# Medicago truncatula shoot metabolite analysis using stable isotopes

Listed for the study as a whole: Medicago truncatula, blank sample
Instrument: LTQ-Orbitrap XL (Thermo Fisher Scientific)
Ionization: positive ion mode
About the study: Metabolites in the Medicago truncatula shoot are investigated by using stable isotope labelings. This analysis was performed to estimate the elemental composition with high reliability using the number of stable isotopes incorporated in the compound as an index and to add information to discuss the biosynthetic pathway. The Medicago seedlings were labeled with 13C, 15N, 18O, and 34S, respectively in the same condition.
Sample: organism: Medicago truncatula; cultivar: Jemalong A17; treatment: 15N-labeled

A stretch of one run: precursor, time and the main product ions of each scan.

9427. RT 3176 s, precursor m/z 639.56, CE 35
peak_mz  I(rel) (%)
389.24  100
406.94  94
387.24  53
621.50  28
406.32  15
405.11  12
205.05  11
430.16  9
219.15  9
369.33  8
345.12  5
311.44  4
331.38  4
429.54  4

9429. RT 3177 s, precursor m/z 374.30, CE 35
peak_mz  I(rel) (%)
357.27  100
356.50  82
355.36  47
311.17  36
329.01  36
328.22  26
358.32  21
315.26  19
354.67  17
339.21  15
327.31  15
283.22  15
330.82  14
331.46  13

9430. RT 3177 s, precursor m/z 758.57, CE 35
peak_mz  I(rel) (%)
739.58  100
740.74  90
697.69  58
699.15  52
600.58  50
742.05  47
496.62  40
281.07  33
502.58  28
712.59  26
700.52  26
601.73  23
519.69  23
721.55  21

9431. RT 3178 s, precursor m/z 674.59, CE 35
peak_mz  I(rel) (%)
349.23  100
656.34  95
576.49  55
616.59  49
629.42  41
404.43  36
639.47  33
611.07  33
657.14  32
544.65  31
391.34  30
612.63  28
614.71  26
351.38  25

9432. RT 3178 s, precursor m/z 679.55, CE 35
peak_mz  I(rel) (%)
661.34  100
605.39  18
623.33  9
408.43  4
607.41  3
409.48  3
619.59  3
551.26  2
662.37  2
591.37  2
575.54  2
577.55  1
461.31  1
616.69  1

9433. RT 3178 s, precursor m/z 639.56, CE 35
peak_mz  I(rel) (%)
406.99  100
389.27  94
387.23  48
621.43  28
219.14  10
205.16  9
429.92  8
404.86  8
369.32  7
406.18  7
331.20  5
311.46  4
359.11  4
191.11  4

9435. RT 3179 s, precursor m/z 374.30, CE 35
peak_mz  I(rel) (%)
357.22  100
355.31  57
356.39  45
354.46  37
329.09  35
311.21  27
339.27  23
358.12  18
327.14  17
337.22  17
215.06  16
320.48  13
313.46  12
290.83  12

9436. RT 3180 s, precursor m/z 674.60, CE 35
peak_mz  I(rel) (%)
656.64  100
349.05  50
611.44  34
406.46  33
628.82  30
558.46  21
616.61  18
405.44  18
408.63  17
395.30  16
639.69  16
655.62  15
617.53  15
425.75  15

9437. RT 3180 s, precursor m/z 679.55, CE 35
peak_mz  I(rel) (%)
661.38  100
605.39  15
623.20  8
607.41  5
408.61  4
409.37  3
549.59  2
551.22  2
662.39  2
623.82  2
633.50  2
350.50  2
489.25  2
407.39  1

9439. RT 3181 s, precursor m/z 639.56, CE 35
peak_mz  I(rel) (%)
406.79  100
389.32  96
387.20  52
621.58  25
429.97  11
404.76  8
205.09  8
369.43  7
331.30  5
219.11  5
620.90  5
311.36  4
305.27  4
581.48  3

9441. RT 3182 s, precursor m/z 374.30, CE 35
peak_mz  I(rel) (%)
357.14  100
354.68  58
355.43  45
356.28  44
311.25  39
329.21  37
339.19  29
328.23  25
358.23  20
310.38  18
327.37  18
312.26  17
293.20  17
283.47  16

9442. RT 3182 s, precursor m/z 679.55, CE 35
peak_mz  I(rel) (%)
661.41  100
605.36  19
623.34  9
607.40  4
349.45  3
551.28  2
408.44  2
619.43  2
407.54  2
633.58  2
409.46  2
406.92  2
410.41  1
621.55  1

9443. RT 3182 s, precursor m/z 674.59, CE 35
peak_mz  I(rel) (%)
656.44  100
639.42  55
349.38  46
405.48  38
406.49  38
657.78  36
407.59  30
628.75  29
237.18  20
404.47  19
474.54  18
420.57  18
348.28  17
616.78  16

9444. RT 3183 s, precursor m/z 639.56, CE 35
peak_mz  I(rel) (%)
406.89  100
389.27  98
387.29  53
621.41  32
369.31  13
404.92  11
205.09  9
430.03  8
219.07  7
581.33  6
331.36  5
319.27  4
283.44  4
191.15  4

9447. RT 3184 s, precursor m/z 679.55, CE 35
peak_mz  I(rel) (%)
661.48  100
662.48  52
605.32  14
660.82  14
606.41  9
623.37  8
677.65  8
659.55  8
607.45  6
643.45  5
409.41  5
349.31  5
551.29  4
631.63  4

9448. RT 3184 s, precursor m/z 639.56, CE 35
peak_mz  I(rel) (%)
389.22  100
406.96  90
387.35  57
621.39  39
406.26  14
430.08  13
205.14  11
404.80  8
369.27  8
581.61  7
386.61  6
219.12  6
311.46  4
191.07  4

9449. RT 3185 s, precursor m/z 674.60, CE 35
peak_mz  I(rel) (%)
656.43  100
349.24  87
657.38  65
614.63  56
639.34  42
404.99  41
615.81  28
406.40  28
379.24  26
463.32  21
353.18  20
407.29  20
512.44  20
611.14  19

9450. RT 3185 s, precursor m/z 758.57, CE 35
peak_mz  I(rel) (%)
740.54  100
742.25  59
699.57  55
698.63  43
739.60  39
281.23  28
502.53  27
600.51  27
697.85  26
695.55  23
713.72  22
501.23  21
642.08  20
545.37  18

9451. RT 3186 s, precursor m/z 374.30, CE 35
peak_mz  I(rel) (%)
357.05  100
356.20  77
311.01  62
339.21  47
329.08  47
357.98  44
313.72  20
193.37  19
211.24  17
139.19  17
123.05  15
359.36  14
268.30  14
250.33  14

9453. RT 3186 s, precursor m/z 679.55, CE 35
peak_mz  I(rel) (%)
661.38  100
662.41  48
605.36  10
623.12  8
606.43  6
607.43  4
659.50  4
408.55  4
677.52  4
551.25  3
350.57  3
407.55  3
617.48  3
633.49  3

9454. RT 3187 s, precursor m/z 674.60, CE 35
peak_mz  I(rel) (%)
656.64  100
349.29  86
656.01  71
586.51  52
657.66  46
348.42  34
639.01  33
544.41  32
616.88  30
406.25  29
611.43  29
614.58  24
309.42  22
531.43  21

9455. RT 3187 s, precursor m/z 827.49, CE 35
peak_mz  I(rel) (%)
519.40  100
549.39  34
331.25  10
556.41  5
809.46  5
557.42  4
558.45  4
520.37  4
533.55  4
532.47  4
555.48  2
665.47  2
531.40  2
550.33  2

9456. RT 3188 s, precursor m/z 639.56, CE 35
peak_mz  I(rel) (%)
389.26  100
407.12  82
387.32  55
621.44  31
406.43  28
205.07  14
581.46  14
430.03  12
219.14  11
404.92  11
369.23  9
386.66  6
233.21  5
331.38  5

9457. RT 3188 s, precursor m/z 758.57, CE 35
peak_mz  I(rel) (%)
740.54  100
739.55  84
519.01  83
600.59  76
697.72  75
669.97  53
742.23  52
722.61  52
477.20  50
684.43  48
627.53  45
483.73  40
670.81  34
698.73  34

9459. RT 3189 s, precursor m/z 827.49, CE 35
peak_mz  I(rel) (%)
519.38  100
549.34  37
520.41  22
331.27  12
550.46  9
809.56  6
556.48  6
557.50  6
665.61  3
533.43  3
534.51  3
555.53  2
558.40  2
810.64  2

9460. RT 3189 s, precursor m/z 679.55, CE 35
peak_mz  I(rel) (%)
661.39  100
605.28  15
623.18  5
607.36  3
408.38  2
633.47  2
407.30  2
349.50  1
409.50  1
662.28  1
419.28  1
551.30  1
549.51  1
581.45  1

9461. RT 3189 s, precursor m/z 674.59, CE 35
peak_mz  I(rel) (%)
656.50  100
349.31  72
657.59  50
639.53  39
616.57  29
391.46  29
612.68  29
630.47  28
638.53  27
365.41  26
407.51  25
461.22  23
405.62  22
626.92  20

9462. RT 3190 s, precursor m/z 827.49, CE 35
peak_mz  I(rel) (%)
519.38  100
549.34  42
520.41  32
550.36  13
331.27  12
809.59  5
557.63  4
810.63  3
665.52  3
332.41  2
558.60  2
769.56  2
533.54  2
556.47  2

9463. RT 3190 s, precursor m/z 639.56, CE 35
peak_mz  I(rel) (%)
406.99  100
389.31  83
387.32  53
581.49  39
621.60  23
404.89  12
369.33  11
205.02  11
429.86  10
219.07  10
406.20  8
547.60  7
283.34  6
620.83  5

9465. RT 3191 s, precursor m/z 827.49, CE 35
peak_mz  I(rel) (%)
519.37  100
549.38  45
520.48  25
550.37  11
331.29  10
809.51  7
556.54  4
810.67  3
557.43  3
555.70  3
521.51  3
332.34  3
558.49  3
529.72  2

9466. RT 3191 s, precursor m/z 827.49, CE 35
peak_mz  I(rel) (%)
519.39  100
549.37  45
520.40  27
550.44  13
331.26  11
809.50  7
810.50  3
557.41  2
665.43  2
332.32  2
647.48  2
769.48  2
729.43  2
558.49  2

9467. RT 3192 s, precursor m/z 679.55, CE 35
peak_mz  I(rel) (%)
661.40  100
605.43  14
623.28  7
607.35  4
551.43  3
331.32  3
581.50  2
371.32  2
315.47  2
349.37  2
408.50  2
633.64  2
407.44  2
387.43  1

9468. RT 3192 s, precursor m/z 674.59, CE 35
peak_mz  I(rel) (%)
656.50  100
349.15  70
639.40  64
614.61  40
657.38  39
555.49  34
629.74  27
611.51  25
406.45  23
405.53  21
391.25  20
346.45  18
613.38  17
616.58  16

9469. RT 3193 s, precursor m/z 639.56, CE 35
peak_mz  I(rel) (%)
389.30  100
407.02  85
581.49  85
387.17  58
621.51  33
406.36  26
547.37  24
369.35  10
404.91  9
533.55  9
205.13  9
429.91  9
219.14  6
489.40  5

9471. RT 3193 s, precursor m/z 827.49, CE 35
peak_mz  I(rel) (%)
519.37  100
549.37  65
520.42  25
550.39  18
331.35  13
809.61  11
810.55  6
557.49  4
556.52  4
558.51  3
808.95  3
533.47  3
769.48  3
612.76  2

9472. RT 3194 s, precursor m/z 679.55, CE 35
peak_mz  I(rel) (%)
661.41  100
605.38  12
623.30  7
331.36  6
387.32  5
607.43  4
662.27  3
371.31  2
551.18  2
349.14  2
408.55  2
350.34  2
549.33  2
315.39  2

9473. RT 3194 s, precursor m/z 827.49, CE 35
peak_mz  I(rel) (%)
519.43  100
549.37  75
520.40  33
550.42  24
331.29  14
809.57  12
810.57  7
769.57  3
557.49  3
332.33  2
666.59  2
665.52  2
556.45  2
532.51  2

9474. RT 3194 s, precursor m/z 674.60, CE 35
peak_mz  I(rel) (%)
639.39  100
656.77  78
655.87  56
391.30  52
614.12  45
348.40  40
555.41  32
614.79  32
349.43  31
405.55  26
615.71  25
616.56  25
657.57  24
439.18  24

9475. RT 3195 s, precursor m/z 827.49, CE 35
peak_mz  I(rel) (%)
519.46  100
520.46  82
550.39  67
662.43  56
811.57  48
549.33  43
551.40  39
810.69  20
521.40  18
661.63  13
331.20  10
332.35  9
578.39  7
667.53  7

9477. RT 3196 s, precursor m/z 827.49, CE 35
peak_mz  I(rel) (%)
519.42  100
549.34  94
550.43  28
520.43  26
331.33  16
809.59  12
810.59  7
557.46  5
612.53  4
533.46  4
808.76  3
530.63  3
665.62  3
529.42  3

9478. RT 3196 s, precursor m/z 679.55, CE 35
peak_mz  I(rel) (%)
661.35  100
605.49  13
623.37  8
331.41  5
387.43  4
581.51  3
619.28  3
633.77  2
409.41  2
607.27  2
349.35  2
662.34  2
371.38  2
315.29  2

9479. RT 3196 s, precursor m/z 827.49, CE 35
peak_mz  I(rel) (%)
549.36  100
519.41  95
520.45  27
550.36  23
331.29  13
809.51  10
810.54  7
557.48  3
665.51  3
769.59  2
729.45  2
532.51  2
332.38  2
521.47  2

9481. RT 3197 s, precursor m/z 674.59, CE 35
peak_mz  I(rel) (%)
656.67  100
639.47  77
349.22  76
657.53  69
347.37  67
614.55  65
616.19  63
555.47  39
628.57  36
611.27  35
391.17  30
346.34  27
638.78  23
582.97  20

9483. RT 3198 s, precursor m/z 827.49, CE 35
peak_mz  I(rel) (%)
549.33  100
519.36  76
550.37  23
520.45  17
331.26  12
809.56  12
810.56  5
531.43  4
769.57  4
521.47  4
558.54  3
557.62  3
808.89  3
665.53  3

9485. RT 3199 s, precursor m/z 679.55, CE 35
peak_mz  I(rel) (%)
661.40  100
605.29  11
623.25  5
387.40  4
349.44  3
407.38  3
331.39  3
607.28  3
662.18  3
581.42  2
551.25  2
351.30  2
549.56  2
371.53  2

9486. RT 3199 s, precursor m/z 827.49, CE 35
peak_mz  I(rel) (%)
549.39  100
519.39  73
550.38  39
520.43  26
331.29  9
809.51  9
810.57  7
665.55  3
491.33  3
769.41  2
666.61  2
556.53  2
557.50  2
532.43  2

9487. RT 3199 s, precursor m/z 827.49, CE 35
peak_mz  I(rel) (%)
550.37  100
811.63  85
519.35  83
551.38  76
520.41  67
549.37  62
662.57  61
702.46  56
701.77  24
810.62  22
743.57  18
521.47  17
661.70  16
691.40  16

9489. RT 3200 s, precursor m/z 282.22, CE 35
peak_mz  I(rel) (%)
134.09  100
211.19  33
210.20  14
135.09  9
170.07  6
212.23  5
265.13  2
106.05  2
263.18  2
282.35  2

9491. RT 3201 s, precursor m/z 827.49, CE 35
peak_mz  I(rel) (%)
549.34  100
519.41  59
809.53  14
550.46  7
331.32  7
665.58  4
520.44  4
557.52  3
769.49  2
556.45  2
531.42  2
558.54  2
387.41  2
533.54  1

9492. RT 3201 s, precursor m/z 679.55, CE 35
peak_mz  I(rel) (%)
661.49  100
605.50  23
660.87  11
623.19  8
349.42  4
387.36  4
621.57  3
350.42  3
633.54  3
407.39  3
607.41  3
662.39  3
567.46  2
619.62  2

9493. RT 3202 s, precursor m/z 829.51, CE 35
peak_mz  I(rel) (%)
811.59  100
519.47  90
551.39  78
702.62  71
743.57  60
662.47  60
550.40  57
701.96  51
549.41  42
520.45  36
810.97  29
719.46  27
661.62  21
691.53  18

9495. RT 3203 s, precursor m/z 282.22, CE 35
peak_mz  I(rel) (%)
134.06  100
211.13  34
210.15  15
135.13  8
212.18  5
170.17  5
282.37  3
105.99  2
265.18  2

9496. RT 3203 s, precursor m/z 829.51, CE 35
peak_mz  I(rel) (%)
702.46  100
811.51  100
519.39  81
743.45  79
551.35  70
662.48  56
550.41  43
549.44  32
701.67  31
520.39  30
719.59  25
703.46  20
810.65  19
661.63  17

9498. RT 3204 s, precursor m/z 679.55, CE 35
peak_mz  I(rel) (%)
661.35  100
605.38  14
623.33  10
387.42  6
662.30  3
619.40  3
607.36  3
647.28  3
633.39  3
551.42  2
349.39  2
331.24  2
408.37  2
616.60  2

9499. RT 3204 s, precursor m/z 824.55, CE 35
peak_mz  I(rel) (%)
531.56  100
611.52  91
529.30  84
805.77  81
555.60  78
609.63  68
554.50  67
530.42  61
624.24  54
556.45  51
527.95  39
806.72  34
625.10  34
542.60  33

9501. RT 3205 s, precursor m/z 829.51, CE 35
peak_mz  I(rel) (%)
743.59  100
811.56  88
702.49  76
519.37  75
549.36  57
703.47  51
551.42  42
812.53  42
662.47  40
744.62  33
520.44  25
701.67  22
719.53  21
550.45  15

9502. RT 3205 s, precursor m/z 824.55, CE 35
peak_mz  I(rel) (%)
530.45  100
556.54  73
542.71  72
611.56  71
531.56  63
529.40  60
554.33  55
624.68  47
806.57  47
533.51  39
777.56  36
532.50  35
555.35  35
807.78  33

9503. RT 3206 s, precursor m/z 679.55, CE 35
peak_mz  I(rel) (%)
661.46  100
605.39  16
660.69  12
623.51  9
621.60  5
349.31  5
407.41  5
619.70  5
622.88  4
633.01  4
409.37  3
410.46  3
549.39  3
607.13  3

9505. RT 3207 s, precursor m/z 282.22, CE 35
peak_mz  I(rel) (%)
134.10  100
211.17  35
210.17  15
170.13  7
106.01  2
135.09  2
267.07  2
266.18  1
212.27  1
282.36  1
264.48  1
196.02  1

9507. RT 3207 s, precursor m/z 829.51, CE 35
peak_mz  I(rel) (%)
743.57  100
811.48  76
703.49  66
702.51  61
519.41  51
744.56  37
551.37  29
812.57  28
662.47  22
549.37  19
704.51  18
742.62  16
783.54  15
731.45  13

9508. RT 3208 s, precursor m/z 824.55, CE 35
peak_mz  I(rel) (%)
531.56  100
530.65  90
529.61  86
552.97  81
540.37  70
567.39  70
555.48  65
611.43  64
609.44  63
805.90  52
532.51  51
533.51  50
542.41  46
543.45  43

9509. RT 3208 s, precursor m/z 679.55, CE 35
peak_mz  I(rel) (%)
661.34  100
623.42  11
605.30  9
619.51  7
551.56  5
615.43  5
408.53  4
621.42  4
633.57  4
407.38  3
616.52  3
607.34  3
550.86  3
409.51  3

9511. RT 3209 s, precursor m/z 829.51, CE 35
peak_mz  I(rel) (%)
744.57  100
703.55  98
519.40  72
551.47  65
704.48  64
812.59  64
743.52  62
702.65  53
811.74  48
784.56  42
520.43  36
783.53  26
552.48  22
742.64  17

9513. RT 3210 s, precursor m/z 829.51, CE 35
peak_mz  I(rel) (%)
743.53  100
703.51  83
811.46  70
519.38  43
702.50  41
783.59  35
744.49  34
812.62  33
551.40  32
704.54  26
784.65  19
742.58  18
701.72  17
719.50  13

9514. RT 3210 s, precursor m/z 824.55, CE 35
peak_mz  I(rel) (%)
529.38  100
541.46  93
532.63  84
542.57  74
555.63  59
543.61  56
611.41  50
567.62  50
609.58  48
568.37  46
554.46  45
530.44  42
335.29  38
540.42  34

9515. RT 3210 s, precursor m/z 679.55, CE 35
peak_mz  I(rel) (%)
661.42  100
623.43  15
605.31  10
633.53  10
591.46  4
619.05  4
615.43  4
295.31  4
505.84  4
533.40  4
619.67  4
473.40  4
491.48  4
567.23  3

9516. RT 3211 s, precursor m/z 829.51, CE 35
peak_mz  I(rel) (%)
703.47  100
519.41  71
551.41  67
743.51  67
811.54  53
812.55  50
783.62  45
704.46  45
744.56  42
742.55  37
784.55  36
702.51  30
520.40  18
552.45  18

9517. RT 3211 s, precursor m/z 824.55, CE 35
peak_mz  I(rel) (%)
531.49  100
532.55  80
530.46  65
542.58  49
543.58  40
541.46  31
533.59  28
807.63  22
569.55  21
544.58  19
612.55  18
556.07  18
534.74  17
529.38  16

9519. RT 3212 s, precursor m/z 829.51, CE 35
peak_mz  I(rel) (%)
783.60  100
811.57  93
743.47  90
703.59  71
519.40  47
812.53  43
784.59  42
702.58  41
744.60  37
742.51  35
551.43  28
782.92  25
704.57  23
741.54  19

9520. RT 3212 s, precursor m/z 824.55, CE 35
peak_mz  I(rel) (%)
541.50  100
531.63  89
529.50  66
530.58  61
609.57  52
532.65  40
543.53  39
542.40  37
567.46  33
806.70  31
805.92  30
569.53  30
611.46  27
544.61  26

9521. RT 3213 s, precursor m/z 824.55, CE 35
peak_mz  I(rel) (%)
543.68  100
541.28  94
542.55  89
532.48  71
531.45  70
530.50  66
529.24  49
807.71  38
533.45  35
806.58  27
610.53  21
612.43  20
569.47  20
774.31  18

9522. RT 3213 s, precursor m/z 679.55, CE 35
peak_mz  I(rel) (%)
661.45  100
623.31  20
605.40  15
633.66  8
621.41  6
591.63  5
619.51  5
549.05  4
375.21  4
349.39  4
477.46  4
563.28  4
350.46  3
461.48  3

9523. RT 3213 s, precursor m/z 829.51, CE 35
peak_mz  I(rel) (%)
783.52  100
519.39  93
703.46  90
743.56  75
742.48  69
811.59  68
551.36  65
784.56  64
812.60  58
704.52  46
759.52  31
744.54  26
741.50  25
520.44  24

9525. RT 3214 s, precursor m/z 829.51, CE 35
peak_mz  I(rel) (%)
783.54  100
811.51  62
743.53  50
784.57  41
742.52  38
812.59  33
519.36  31
703.52  31
551.42  23
744.58  14
741.45  14
759.63  13
704.52  12
702.51  10

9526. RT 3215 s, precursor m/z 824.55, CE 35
peak_mz  I(rel) (%)
531.57  100
530.57  89
541.47  87
542.47  83
532.58  68
611.55  67
567.41  61
543.50  60
529.51  52
533.46  49
569.44  42
805.63  40
609.46  40
497.49  32

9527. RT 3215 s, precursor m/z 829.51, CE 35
peak_mz  I(rel) (%)
783.55  100
784.67  88
519.40  86
551.38  75
812.56  71
743.49  62
742.52  62
703.50  62
811.58  56
704.55  35
741.69  34
744.52  31
759.59  29
520.39  26

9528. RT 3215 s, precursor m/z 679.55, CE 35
peak_mz  I(rel) (%)
661.48  100
623.50  18
605.49  18
660.56  14
567.37  11
662.38  9
633.55  7
607.23  5
619.38  5
559.36  5
632.79  4
407.29  4
573.43  4
615.55  4

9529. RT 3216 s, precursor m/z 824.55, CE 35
peak_mz  I(rel) (%)
543.46  100
531.48  99
530.66  93
532.49  81
542.62  80
533.52  54
541.62  38
612.53  33
529.84  32
806.66  30
544.56  28
695.44  23
540.69  18
807.56  18

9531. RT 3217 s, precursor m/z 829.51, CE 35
peak_mz  I(rel) (%)
783.56  100
811.67  48
743.58  45
742.46  38
784.66  34
703.55  29
812.60  27
519.39  27
551.40  19
759.60  18
741.49  15
811.05  14
704.56  11
744.65  10

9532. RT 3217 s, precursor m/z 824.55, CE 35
peak_mz  I(rel) (%)
531.54  100
541.51  85
540.58  84
530.50  83
542.48  82
543.55  82
569.57  75
567.41  73
529.47  72
532.56  69
349.37  46
528.44  45
771.29  41
609.48  40

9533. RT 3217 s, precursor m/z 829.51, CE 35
peak_mz  I(rel) (%)
783.56  100
519.37  76
742.54  72
811.54  66
551.37  60
784.55  58
703.53  57
743.49  52
812.56  46
741.75  37
759.54  33
704.54  27
520.45  20
760.52  19

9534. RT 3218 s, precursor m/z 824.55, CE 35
peak_mz  I(rel) (%)
543.54  100
542.49  92
541.38  77
531.51  75
532.55  71
533.55  55
530.55  50
529.52  42
807.72  41
544.57  30
806.81  28
540.34  25
765.60  24
569.61  22

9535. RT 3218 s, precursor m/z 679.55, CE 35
peak_mz  I(rel) (%)
661.38  100
623.28  25
605.25  14
619.59  11
567.13  8
633.32  7
662.33  5
634.27  5
504.99  5
477.61  5
644.54  4
615.69  4
451.41  4
563.47  4

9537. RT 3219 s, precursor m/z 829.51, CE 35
peak_mz  I(rel) (%)
783.56  100
811.51  56
784.49  44
703.48  37
812.51  35
742.51  33
743.51  28
519.38  26
551.39  25
759.48  22
741.67  21
704.41  17
782.89  14
760.50  10

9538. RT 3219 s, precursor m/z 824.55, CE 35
peak_mz  I(rel) (%)
541.48  100
567.36  100
542.47  92
611.59  65
529.42  63
543.50  60
531.44  58
530.49  52
532.52  49
609.48  44
540.64  42
335.34  36
569.47  35
806.59  35

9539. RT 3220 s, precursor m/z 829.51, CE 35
peak_mz  I(rel) (%)
783.61  100
784.59  92
551.44  79
742.56  78
812.54  75
703.50  72
811.55  72
519.43  70
743.52  53
704.47  47
741.67  45
759.54  32
760.54  25
552.46  25

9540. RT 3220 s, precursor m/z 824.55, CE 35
peak_mz  I(rel) (%)
542.45  100
532.51  70
543.43  58
541.50  55
530.49  53
531.48  37
544.38  34
540.46  32
533.49  32
555.60  13
529.35  12
765.38  12
610.32  11
350.38  10

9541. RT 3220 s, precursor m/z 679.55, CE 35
peak_mz  I(rel) (%)
661.48  100
623.30  46
605.28  28
660.80  20
567.30  15
619.62  14
633.39  10
505.33  9
549.57  8
381.54  7
662.42  7
607.20  6
350.44  6
349.32  6

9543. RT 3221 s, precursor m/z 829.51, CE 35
peak_mz  I(rel) (%)
783.52  100
811.58  54
703.54  38
784.54  37
551.41  33
742.52  29
519.43  26
812.57  26
741.68  21
743.49  21
759.50  15
704.50  12
771.55  9
782.52  8

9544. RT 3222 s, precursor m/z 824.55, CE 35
peak_mz  I(rel) (%)
567.46  100
542.46  90
531.53  74
541.50  60
540.46  60
532.49  53
530.58  52
543.47  52
529.57  36
568.40  34
539.39  31
533.46  27
528.46  26
805.60  24

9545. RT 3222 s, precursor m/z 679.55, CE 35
peak_mz  I(rel) (%)
661.37  100
623.26  34
633.45  9
605.60  8
549.42  6
662.26  6
621.51  6
591.31  6
533.39  6
619.61  5
559.59  5
551.45  5
423.56  5
381.41  5
